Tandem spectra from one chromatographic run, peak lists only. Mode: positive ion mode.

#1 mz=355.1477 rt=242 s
236.0802   1000; 155.0715   128; 273.0644   122; 258.1011   118; 291.0864   111; 159.0707   105; 163.0251   86; 355.1510   80; 323.1838   59; 214.0801   55; 147.0855   53; 123.0462   52; 173.1270   52; 209.0708   52; 249.1457   50; 339.2552   50; 259.0471   48; 338.1391   48; 160.9857   46; 181.0621   46; 211.0580   46; 267.0804   46

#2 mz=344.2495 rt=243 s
163.0745   1000; 251.2018   612; 105.0338   497; 280.2270   470; 308.2206   434; 326.2291   434; 233.1887   382; 240.1600   368; 125.0961   309; 165.1254   211; 164.0785   197; 211.1369   194; 269.2130   194; 310.2324   194; 196.1265   191; 215.1795   181; 121.1012   178; 183.1434   174; 243.1409   168; 111.0819   161; 258.1009   158; 131.0839   145

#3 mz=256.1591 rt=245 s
163.0753   1000; 105.0334   267; 164.0770   143; 117.0909   141; 239.1257   68; 197.0821   42

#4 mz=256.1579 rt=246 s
163.0757   1000; 105.0328   508; 164.0797   181; 117.0906   174; 239.1279   106; 201.0304   66; 209.0679   55; 149.1327   54; 172.0377   52; 184.0712   48; 237.1108   47; 212.1990   45; 179.0020   43; 206.0920   43; 124.0430   41; 160.9933   41; 200.9233   41; 237.1935   41

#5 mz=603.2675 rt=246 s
365.1357   1000; 261.1075   395; 366.1433   262; 262.1117   149; 369.1926   139; 351.1804   86; 601.2156   84; 143.1111   76; 269.0043   73; 592.0652   73; 169.0826   71; 366.2131   71; 212.1266   65; 367.1421   65; 281.1329   63; 349.1749   63; 136.0718   60; 147.0493   60; 279.1726   60; 287.1964   60; 150.0642   58; 213.0746   58

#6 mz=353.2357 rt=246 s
351.2144   1000; 277.2164   644; 109.0690   542; 334.2382   508; 285.1075   491; 351.2552   491; 125.1061   441; 107.0499   424; 201.0558   424; 137.1409   407; 149.0939   407; 315.1503   407; 334.2964   407; 114.0673   390; 301.2164   390; 171.1132   373; 182.0857   373; 229.1598   373; 234.1167   373; 258.0958   373; 261.1862   373; 261.2215   373

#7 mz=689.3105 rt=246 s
689.3002   1000; 601.2466   44; 349.1993   42; 361.2016   34; 353.2285   33; 448.9370   28; 91.0578   27; 233.0774   27; 133.1054   26; 211.0623   26; 217.1048   26; 388.7097   26; 685.6694   26; 147.0831   24; 253.1537   24; 325.2153   24; 366.1295   24; 471.7684   24; 568.8514   24; 201.0389   23; 209.1543   23; 314.1808   23

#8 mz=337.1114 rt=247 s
335.1913   1000; 265.1472   364; 107.0845   318; 291.1933   307; 209.1715   284; 215.1725   284; 169.9680   273; 196.1382   273; 123.0419   261; 153.0900   261; 135.1156   250; 191.0752   250; 198.1119   250; 275.1309   250; 167.0642   239; 173.0904   239; 237.0221   239; 309.0382   239; 317.1514   239; 187.0371   227; 335.2225   227; 133.0641   216

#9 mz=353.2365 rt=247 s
351.2144   1000; 279.2332   535; 175.1054   344; 261.2224   344; 282.2043   298; 257.0923   229; 117.0017   214; 147.1177   214; 227.0876   199; 336.2412   199; 197.0815   191; 243.2183   191; 261.1059   191; 265.1765   191; 315.1963   191; 194.1106   183; 228.1165   183; 258.0937   183; 295.2281   183; 333.1740   183; 207.1777   176; 262.2188   176

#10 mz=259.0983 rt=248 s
164.0774   1000; 257.2422   534; 211.0623   483; 211.1028   448; 227.1655   448; 106.0336   414; 151.1428   396; 111.0758   379; 113.0587   379; 135.0856   379; 165.0784   379; 165.1218   379; 124.0475   362; 163.0739   362; 109.1022   345; 118.0969   345; 201.1856   345; 235.0894   327; 256.9170   327; 257.2725   259

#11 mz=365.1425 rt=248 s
348.2283   1000; 323.0784   865; 363.2081   838; 250.1072   811; 120.0889   703; 195.0453   703; 321.1584   703; 254.1422   676; 266.0579   648; 121.1042   622; 363.1800   622; 131.0852   595; 258.0903   595; 209.1227   541; 237.1048   541; 248.0956   541; 257.0700   541; 171.0872   513; 211.1577   513; 293.2027   487

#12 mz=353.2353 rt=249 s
353.2310   1000; 351.2100   189; 95.0500   97; 351.2478   66; 243.2126   64; 280.2403   60; 117.0684   58; 168.0526   58; 279.2293   56; 195.1064   51; 314.7058   51; 92.1110   49; 107.0846   47; 150.1057   47; 175.1081   47; 189.1069   47; 91.0568   45; 155.1017   45; 168.1067   45; 254.0502   45; 261.2193   45; 291.2069   45

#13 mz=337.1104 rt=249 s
100.0795   1000; 291.1948   1000; 128.0546   929; 209.1514   929; 266.1358   929; 328.1410   929; 95.0830   822; 139.1109   822; 195.0676   822; 313.2066   822; 116.9845   786; 235.1707   786; 243.1346   786; 129.1075   750; 269.0599   750; 137.1293   715; 160.9926   715; 250.0978   715; 123.9678   679; 193.1229   679; 203.1505   679; 238.1930   679

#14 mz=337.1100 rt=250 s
335.2181   1000; 105.0348   475; 335.1836   463; 119.0517   329; 116.9996   317; 144.0532   305; 322.2212   305; 125.0616   293; 150.9815   293; 169.0852   293; 237.1017   293; 331.1808   293; 180.9883   280; 185.1438   280; 219.0105   280; 255.2242   280; 181.0515   268; 238.0886   268; 322.1640   268; 109.0275   256; 135.0809   256; 146.0721   256

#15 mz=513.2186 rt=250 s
275.0888   1000; 261.1096   736; 511.2502   227; 276.0875   161; 262.1129   143; 277.1796   135; 277.0941   128; 291.1560   110; 466.6688   106; 283.1437   103; 349.1640   95; 353.2406   95; 109.9804   92; 211.0768   92; 123.0419   88; 165.0707   88; 293.1000   88; 377.2425   88; 457.2879   88; 105.0694   84; 113.0693   84; 121.1130   84

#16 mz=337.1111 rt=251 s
335.2227   1000; 293.0475   298; 335.1681   260; 311.0620   252; 303.1660   244; 291.1618   221; 97.0298   214; 260.0948   214; 168.9948   198; 205.1990   198; 181.0703   191; 208.1433   191; 257.1019   176; 265.2250   176; 133.0687   168; 139.1203   168; 161.0993   168; 277.1797   168; 321.1228   168; 117.0770   160; 149.0934   160; 177.0817   160

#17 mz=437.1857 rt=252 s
377.1559   1000; 235.1392   537; 435.2694   443; 378.1595   413; 317.1333   269; 435.1567   204; 318.1391   194; 358.2510   189; 226.0825   179; 295.1532   179; 175.1091   169; 355.1978   169; 371.2035   164; 107.0866   134; 184.1387   129; 207.0660   129; 325.1044   129; 141.0831   124; 149.0478   124; 183.0944   119; 273.1549   119; 338.1429   119

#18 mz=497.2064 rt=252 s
261.1103   1000; 262.1110   174; 259.0955   150; 437.1824   94; 91.0537   92; 495.2227   76; 255.0939   54; 463.2644   54; 117.0716   52; 234.1259   52; 213.0412   50; 271.0957   50; 461.3214   50; 99.0458   48; 118.0741   48; 131.0897   48; 161.1043   48; 233.0774   48; 107.0434   46; 132.0889   46; 185.9943   46; 322.2032   46

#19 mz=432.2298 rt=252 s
295.1539   1000; 235.1336   777; 355.1754   460; 296.1580   338; 356.1760   184; 133.1001   181; 147.0807   148; 236.1360   131; 175.1111   104; 430.1867   104; 119.0828   98; 134.0706   89; 172.1317   89; 415.2195   83; 142.0792   80; 95.0888   77; 131.0880   77; 135.0463   77; 311.1741   77; 321.1203   74; 121.0696   71; 318.0976   71

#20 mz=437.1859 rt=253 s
377.1553   1000; 435.2618   460; 235.1365   230; 435.2351   218; 378.1557   191; 246.1386   159; 417.2530   143; 416.2332   131; 295.1500   127; 317.1334   119; 318.1556   119; 401.2625   119; 279.1361   115; 157.0940   111; 308.1194   107; 382.1358   107; 96.0841   103; 245.1361   103; 247.1348   103; 427.1771   103; 434.2708   103; 399.0803   99

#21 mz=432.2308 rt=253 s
245.1392   1000; 227.1259   661; 415.2308   638; 235.1315   632; 295.1510   397; 397.2218   203; 416.2360   167; 228.1314   157; 398.2166   125; 125.0959   105; 236.1371   103; 175.1132   94; 395.2721   90; 296.1553   86; 107.0875   84; 365.1409   77; 196.1214   71; 246.1458   71; 91.0560   59; 95.0849   59; 403.2381   59; 97.1048   56

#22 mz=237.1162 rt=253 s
163.0752   1000; 105.0333   402; 115.0757   157; 97.0639   88; 164.0795   78; 230.1058   60; 117.0920   58; 125.1004   56; 217.1390   56; 106.0386   54; 160.0636   50; 148.1194   48; 203.1050   46; 154.0287   44; 172.0299   44; 215.0733   44; 159.0138   42; 143.0692   40; 153.0186   40; 164.1165   40; 223.0276   40

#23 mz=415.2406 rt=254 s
227.1276   1000; 125.0932   909; 397.2196   753; 171.1008   688; 189.1130   539; 398.2272   266; 219.0545   221; 153.0874   214; 401.1963   201; 413.2375   188; 153.0604   175; 368.2135   175; 357.6526   169; 229.1055   156; 148.0565   149; 171.0778   149; 175.1167   149; 193.1172   149; 195.1452   143; 225.1051   136; 304.1360   136; 126.0977   130

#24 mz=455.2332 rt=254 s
239.1260   1000; 240.1246   257; 348.1093   161; 417.2529   147; 383.1588   128; 212.1005   124; 239.0313   124; 261.1023   124; 189.0903   119; 227.1264   119; 420.2477   119; 213.1356   115; 225.1081   115; 319.6704   115; 362.1226   115; 453.2579   115; 235.1278   110; 304.0978   110; 147.0855   105; 157.9649   105; 249.1488   105; 250.9442   105

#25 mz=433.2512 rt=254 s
245.1373   1000; 227.1273   769; 415.2313   601; 416.2331   303; 397.2198   301; 228.1308   208; 398.2260   206; 171.1004   191; 246.1428   166; 239.1293   120; 125.0958   109; 235.1362   109; 189.1134   105; 172.1043   68; 247.1420   57; 295.1513   57; 97.0968   54; 413.2133   52; 273.1029   51; 181.1290   46; 278.2166   45; 107.0865   40

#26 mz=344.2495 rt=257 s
163.0753   1000; 105.0316   550; 326.2302   426; 308.2233   356; 251.2010   234; 233.1890   231; 252.2023   222; 215.1763   216; 164.0768   170; 327.2373   131; 189.1084   112; 197.1084   106; 174.1358   97; 309.2262   94; 106.0418   91; 121.1042   85; 246.0920   85; 263.1976   79; 159.1106   76; 292.2427   76; 107.0891   73; 131.0829   73

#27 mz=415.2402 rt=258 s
227.1267   1000; 397.2224   577; 171.1045   512; 189.1120   423; 295.1540   317; 228.1263   293; 209.1151   236; 153.0910   228; 153.1294   219; 172.1082   219; 173.0905   219; 221.1142   219; 132.0933   211; 275.1079   211; 94.0716   203; 170.0640   203; 398.2145   203; 117.0705   195; 179.1023   195; 229.1315   195; 135.0458   187; 175.1163   187

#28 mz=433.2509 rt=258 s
227.1282   1000; 415.2318   913; 245.1389   587; 397.2210   408; 416.2314   383; 171.0994   145; 228.1329   144; 246.1386   138; 398.2258   115; 125.0967   100; 433.2525   94; 107.0850   62; 189.1127   62; 417.2343   60; 229.1327   56; 263.1534   44

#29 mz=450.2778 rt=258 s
415.2312   1000; 227.1262   449; 245.1388   395; 397.2199   333; 416.2350   273; 246.1425   117; 398.2239   117; 97.1003   92; 261.1138   87; 126.0375   77; 228.1282   74; 294.1357   74; 189.1086   72; 282.0974   72; 167.1028   65; 351.2105   65; 191.0972   62; 423.1306   62; 434.2006   62; 145.0286   60; 333.1813   60; 117.0749   57

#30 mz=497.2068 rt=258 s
261.1089   1000; 262.1143   117; 191.1494   74; 193.0814   72; 188.1074   67; 111.0779   64; 157.1165   64; 177.0976   64; 259.0932   64; 495.2812   64; 495.3389   64; 105.0735   62; 166.0967   62; 304.1292   62; 430.3105   60; 123.1147   57; 245.0326   57; 387.1980   57; 163.0764   55; 225.1680   55; 235.0030   55; 117.0684   53

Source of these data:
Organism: Homo sapiens
Instrument: maXis
Preparation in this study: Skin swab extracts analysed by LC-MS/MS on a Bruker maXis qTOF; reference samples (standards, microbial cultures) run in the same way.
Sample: material: skin swab
Dataset: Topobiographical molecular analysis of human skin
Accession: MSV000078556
